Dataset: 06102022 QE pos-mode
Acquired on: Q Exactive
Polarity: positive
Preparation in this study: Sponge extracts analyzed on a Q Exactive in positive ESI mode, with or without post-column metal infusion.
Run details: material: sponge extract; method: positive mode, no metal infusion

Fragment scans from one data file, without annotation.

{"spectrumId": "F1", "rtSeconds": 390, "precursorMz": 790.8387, "ions": [[171.068, 9], [172.076, 7], [212.979, 7], [222.999, 12], [224.997, 5], [238.994, 8], [240.973, 6], [249.986, 7], [250.994, 13], [289.881, 8], [291.876, 6], [292.881, 100], [294.879, 94], [312.010, 4], [317.913, 9], [319.911, 9], [329.914, 5], [331.910, 5], [390.929, 6], [392.927, 7]]}

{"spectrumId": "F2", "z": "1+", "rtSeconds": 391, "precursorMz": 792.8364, "ions": [[171.068, 6], [172.076, 6], [222.999, 7], [224.997, 7], [238.994, 4], [250.994, 7], [252.992, 7], [291.879, 8], [292.881, 27], [294.879, 100], [296.877, 25], [319.910, 10], [331.910, 5], [392.927, 7]]}

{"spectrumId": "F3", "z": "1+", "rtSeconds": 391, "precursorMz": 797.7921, "ions": [[171.067, 4], [172.943, 4], [173.079, 5], [224.996, 8], [226.000, 8], [240.993, 6], [243.975, 4], [251.984, 5], [252.991, 8], [253.996, 7], [268.880, 4], [280.880, 4], [293.877, 9], [294.878, 6], [296.877, 100], [297.880, 53], [317.922, 7], [321.907, 9], [322.913, 6], [333.909, 4], [395.929, 8], [753.800, 6], [797.789, 33]]}

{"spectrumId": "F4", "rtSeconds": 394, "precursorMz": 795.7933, "ions": [[171.067, 9], [172.073, 9], [214.976, 5], [222.999, 5], [224.997, 11], [226.001, 7], [240.993, 6], [241.995, 4], [242.971, 7], [250.992, 5], [252.991, 9], [253.996, 10], [291.879, 7], [292.882, 7], [293.874, 9], [294.879, 100], [295.882, 48], [296.877, 94], [297.880, 49], [319.910, 8], [320.912, 5], [321.910, 6], [322.911, 5], [332.913, 6], [393.930, 5], [394.924, 6], [395.926, 7], [795.797, 11]]}

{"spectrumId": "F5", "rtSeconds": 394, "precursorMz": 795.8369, "ions": [[171.067, 9], [172.074, 11], [173.079, 6], [214.976, 6], [224.997, 10], [226.000, 8], [240.992, 5], [241.995, 5], [242.971, 6], [250.993, 4], [252.990, 14], [253.995, 9], [291.880, 7], [292.882, 7], [293.874, 7], [294.879, 100], [295.882, 48], [296.877, 94], [297.880, 52], [315.011, 4], [319.911, 7], [320.914, 5], [321.910, 7], [322.911, 6], [392.926, 5], [393.931, 5], [394.926, 7], [395.929, 5]]}

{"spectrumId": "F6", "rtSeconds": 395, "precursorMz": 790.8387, "ions": [[171.068, 12], [172.076, 7], [212.978, 5], [222.999, 14], [238.994, 8], [240.973, 8], [249.986, 4], [250.994, 12], [252.993, 4], [289.881, 8], [291.876, 7], [292.881, 100], [294.879, 100], [312.011, 4], [317.913, 10], [319.912, 9], [329.913, 7], [331.910, 6], [390.928, 7], [392.925, 6]]}

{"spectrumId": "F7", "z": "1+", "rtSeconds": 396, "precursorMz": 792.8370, "ions": [[171.068, 6], [172.076, 7], [222.998, 6], [224.997, 7], [240.972, 4], [250.994, 7], [252.992, 6], [291.877, 7], [292.881, 26], [294.879, 100], [296.876, 24], [303.916, 5], [319.910, 9], [331.912, 7], [392.927, 7]]}

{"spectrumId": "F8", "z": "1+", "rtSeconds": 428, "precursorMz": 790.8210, "ions": [[100.039, 9], [289.881, 5], [291.879, 15], [292.881, 30], [294.879, 100], [296.877, 24], [335.869, 15], [394.906, 5]]}

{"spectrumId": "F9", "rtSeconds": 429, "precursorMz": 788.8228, "ions": [[100.039, 10], [184.074, 8], [210.963, 5], [289.881, 17], [290.889, 4], [291.878, 15], [292.881, 98], [294.879, 100], [333.871, 16], [335.869, 15], [345.873, 4], [390.912, 4], [392.909, 6], [394.907, 6]]}

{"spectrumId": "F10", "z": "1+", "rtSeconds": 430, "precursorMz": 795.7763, "ions": [[91.037, 6], [93.867, 5], [100.039, 10], [101.092, 6], [172.972, 6], [213.966, 8], [293.876, 19], [294.881, 17], [296.877, 100], [297.880, 61], [317.890, 10], [317.926, 14], [337.865, 10], [359.866, 16], [368.368, 7], [396.906, 6], [795.773, 18]]}

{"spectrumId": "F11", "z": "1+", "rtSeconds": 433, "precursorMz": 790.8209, "ions": [[100.039, 9], [289.881, 5], [291.879, 18], [292.881, 26], [294.879, 100], [296.877, 22], [333.871, 4], [335.869, 15], [394.907, 7]]}

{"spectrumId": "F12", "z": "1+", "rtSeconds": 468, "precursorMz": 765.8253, "ions": [[209.955, 8], [211.953, 11], [222.963, 13], [223.971, 11], [224.960, 10], [225.949, 8], [225.968, 9], [232.060, 12], [237.950, 8], [240.973, 15], [242.971, 23], [250.957, 26], [252.956, 27], [278.884, 13], [282.984, 10], [292.881, 27], [294.879, 100], [296.877, 24], [310.979, 12], [312.978, 12], [319.876, 12], [321.889, 36], [323.909, 20], [329.875, 9], [331.875, 33], [332.856, 9], [336.891, 8], [365.916, 22]]}

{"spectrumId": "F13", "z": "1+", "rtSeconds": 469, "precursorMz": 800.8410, "ions": [[98.060, 45], [115.087, 4], [225.950, 8], [227.947, 8], [240.974, 13], [242.971, 14], [292.881, 26], [294.879, 100], [296.877, 23], [306.866, 12], [319.890, 5], [321.890, 22], [323.888, 6], [332.858, 12], [347.869, 5]]}

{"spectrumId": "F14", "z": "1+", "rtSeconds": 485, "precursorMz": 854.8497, "ions": [[112.076, 16], [113.079, 4], [137.032, 5], [151.084, 6], [222.085, 9], [242.973, 15], [243.975, 7], [293.853, 5], [296.877, 100], [297.881, 35], [323.889, 6], [334.855, 15], [335.858, 7], [392.056, 7], [394.056, 8], [409.062, 7], [411.058, 8], [463.954, 6], [489.976, 13], [515.955, 16], [558.963, 7], [854.852, 38]]}

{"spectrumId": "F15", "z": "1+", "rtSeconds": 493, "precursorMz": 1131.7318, "ions": [[100.039, 5], [238.955, 5], [240.955, 4], [240.976, 7], [242.971, 8], [276.973, 7], [278.884, 9], [278.971, 7], [292.881, 35], [294.879, 100], [296.877, 31], [319.874, 12], [330.861, 4], [332.859, 13], [334.856, 4], [345.891, 7], [405.912, 9], [418.906, 7], [436.934, 13], [438.932, 39], [440.930, 13]]}

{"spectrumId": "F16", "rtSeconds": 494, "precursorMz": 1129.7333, "ions": [[100.039, 6], [238.956, 7], [240.975, 10], [242.972, 6], [248.979, 4], [267.962, 4], [275.965, 4], [276.887, 6], [276.973, 14], [278.884, 8], [278.971, 8], [284.962, 5], [292.881, 73], [294.879, 100], [296.877, 12], [303.985, 5], [317.877, 12], [319.873, 14], [330.860, 12], [332.858, 14], [343.893, 4], [403.913, 7], [405.912, 8], [416.908, 5], [418.906, 6], [436.934, 31], [438.933, 40], [440.932, 6]]}

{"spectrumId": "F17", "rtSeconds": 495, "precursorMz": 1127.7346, "ions": [[100.040, 6], [238.955, 9], [240.974, 12], [262.870, 5], [275.966, 4], [276.886, 10], [276.973, 11], [278.883, 4], [292.881, 100], [294.879, 55], [303.985, 4], [317.877, 15], [319.870, 8], [330.861, 14], [332.858, 7], [343.892, 7], [403.913, 11], [405.910, 4], [416.907, 7], [436.934, 51], [438.932, 23]]}

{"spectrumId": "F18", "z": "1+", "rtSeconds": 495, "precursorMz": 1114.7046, "ions": [[100.039, 6], [127.051, 5], [238.956, 6], [240.975, 8], [242.971, 7], [248.979, 4], [264.868, 4], [267.964, 5], [276.974, 9], [278.884, 8], [278.970, 9], [292.881, 36], [294.879, 100], [296.877, 31], [317.876, 5], [319.874, 14], [330.859, 5], [332.858, 14], [345.892, 7], [405.910, 8], [418.907, 6], [436.935, 14], [438.932, 40], [440.931, 12]]}

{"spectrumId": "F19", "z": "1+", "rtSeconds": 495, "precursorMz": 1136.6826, "ions": [[91.888, 8], [227.947, 6], [240.957, 10], [242.971, 11], [250.976, 8], [266.866, 7], [278.886, 5], [278.971, 10], [280.882, 12], [294.879, 56], [295.882, 16], [296.877, 100], [297.881, 32], [302.845, 6], [319.876, 9], [321.874, 13], [322.877, 6], [332.856, 7], [334.857, 13], [335.860, 8], [347.887, 8], [405.910, 8], [407.909, 9], [420.902, 6], [438.932, 19], [439.935, 15], [440.931, 37], [441.933, 18]]}

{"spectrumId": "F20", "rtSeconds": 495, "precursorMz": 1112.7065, "ions": [[100.040, 7], [238.956, 10], [240.975, 11], [242.972, 6], [248.979, 5], [267.962, 4], [275.965, 6], [276.885, 5], [276.974, 13], [278.884, 10], [278.971, 8], [284.964, 5], [292.881, 77], [294.879, 100], [296.876, 13], [317.878, 11], [319.874, 15], [330.860, 11], [332.858, 15], [343.891, 5], [345.889, 6], [403.913, 7], [405.910, 9], [416.909, 5], [418.908, 4], [436.933, 26], [438.932, 42], [440.930, 5]]}

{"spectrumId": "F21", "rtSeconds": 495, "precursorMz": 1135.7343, "ions": [[100.040, 6], [227.946, 5], [240.955, 5], [242.972, 12], [250.975, 5], [269.959, 4], [277.963, 5], [278.971, 13], [280.880, 6], [286.961, 4], [294.879, 60], [296.877, 100], [319.875, 10], [321.872, 15], [332.859, 7], [334.856, 15], [347.889, 6], [405.910, 4], [407.909, 9], [420.902, 6], [438.932, 22], [440.931, 44]]}

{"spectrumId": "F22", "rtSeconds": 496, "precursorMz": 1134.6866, "ions": [[100.040, 6], [240.955, 6], [240.973, 5], [242.972, 10], [276.972, 8], [278.885, 8], [278.970, 13], [279.975, 6], [280.882, 6], [292.882, 14], [293.885, 5], [294.879, 100], [295.882, 26], [296.877, 72], [297.880, 21], [319.874, 13], [320.877, 6], [321.870, 9], [332.858, 12], [334.857, 6], [405.912, 8], [407.909, 5], [418.904, 6], [436.934, 5], [438.933, 36], [439.936, 22], [440.930, 21], [441.934, 16]]}

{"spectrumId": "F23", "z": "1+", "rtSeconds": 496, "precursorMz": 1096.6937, "ions": [[100.039, 6], [238.958, 7], [240.974, 4], [242.971, 8], [276.973, 5], [278.884, 6], [278.972, 6], [292.881, 36], [294.879, 100], [294.913, 5], [296.877, 35], [305.983, 5], [317.875, 4], [319.872, 14], [330.860, 8], [332.858, 13], [334.853, 5], [345.890, 5], [405.911, 12], [418.905, 5], [436.931, 12], [438.933, 44], [440.931, 10], [445.918, 6]]}

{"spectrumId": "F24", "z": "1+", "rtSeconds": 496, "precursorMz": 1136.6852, "ions": [[100.040, 4], [167.044, 6], [227.948, 5], [242.972, 7], [268.882, 4], [269.958, 5], [278.971, 10], [279.976, 6], [280.880, 6], [294.879, 51], [295.882, 17], [296.877, 100], [297.880, 31], [302.845, 4], [317.908, 4], [319.875, 7], [321.873, 11], [322.875, 4], [332.857, 8], [334.856, 10], [347.888, 4], [420.903, 4], [438.933, 13], [439.936, 13], [440.930, 34], [441.935, 18]]}

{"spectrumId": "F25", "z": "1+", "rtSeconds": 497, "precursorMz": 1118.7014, "ions": [[100.039, 4], [240.953, 11], [242.972, 10], [250.975, 7], [252.993, 5], [266.971, 4], [267.967, 4], [276.975, 5], [277.963, 6], [278.884, 6], [278.972, 10], [280.882, 10], [286.962, 5], [294.879, 64], [295.885, 6], [296.877, 100], [305.982, 5], [319.874, 8], [321.871, 14], [332.858, 9], [334.857, 15], [347.887, 8], [405.911, 5], [407.909, 9], [438.933, 20], [440.931, 41]]}

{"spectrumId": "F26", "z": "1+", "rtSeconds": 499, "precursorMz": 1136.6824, "ions": [[167.043, 6], [227.948, 6], [240.955, 12], [242.971, 12], [250.977, 5], [278.885, 6], [278.971, 8], [279.974, 6], [280.883, 9], [294.879, 61], [295.882, 15], [296.877, 100], [297.880, 29], [302.845, 8], [317.857, 6], [317.907, 7], [319.874, 12], [321.871, 12], [332.857, 5], [334.856, 12], [347.887, 6], [407.907, 9], [420.908, 6], [421.908, 5], [438.932, 13], [439.935, 14], [440.930, 35], [441.933, 22]]}

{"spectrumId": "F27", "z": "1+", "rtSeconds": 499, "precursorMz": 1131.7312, "ions": [[100.039, 6], [238.955, 4], [240.955, 4], [240.976, 6], [242.972, 8], [276.973, 8], [278.884, 7], [278.971, 6], [292.881, 36], [294.879, 100], [296.877, 33], [317.879, 4], [319.874, 15], [321.875, 4], [330.860, 5], [332.858, 11], [345.891, 6], [405.912, 8], [418.907, 6], [436.935, 16], [438.933, 47], [440.930, 14], [445.916, 5]]}

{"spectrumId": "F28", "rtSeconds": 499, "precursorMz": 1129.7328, "ions": [[100.039, 6], [238.955, 7], [240.975, 10], [242.971, 6], [276.887, 4], [276.973, 12], [278.884, 7], [278.970, 5], [284.964, 5], [292.881, 76], [294.879, 100], [296.878, 11], [303.984, 4], [317.877, 11], [319.872, 11], [330.859, 9], [332.858, 13], [343.893, 5], [403.913, 7], [405.910, 9], [416.907, 5], [418.904, 6], [436.934, 34], [438.933, 49], [440.933, 5]]}

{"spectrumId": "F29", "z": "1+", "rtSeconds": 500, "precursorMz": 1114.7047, "ions": [[86.081, 6], [88.003, 5], [170.042, 6], [189.840, 5], [240.974, 9], [242.972, 9], [264.866, 7], [266.971, 6], [276.974, 8], [278.882, 7], [278.972, 7], [286.960, 6], [292.881, 38], [294.879, 100], [296.876, 27], [317.750, 6], [317.789, 10], [319.875, 14], [330.863, 7], [332.858, 17], [334.856, 7], [374.895, 6], [376.193, 7], [405.911, 10], [436.933, 17], [438.932, 45], [440.931, 17], [507.295, 6]]}
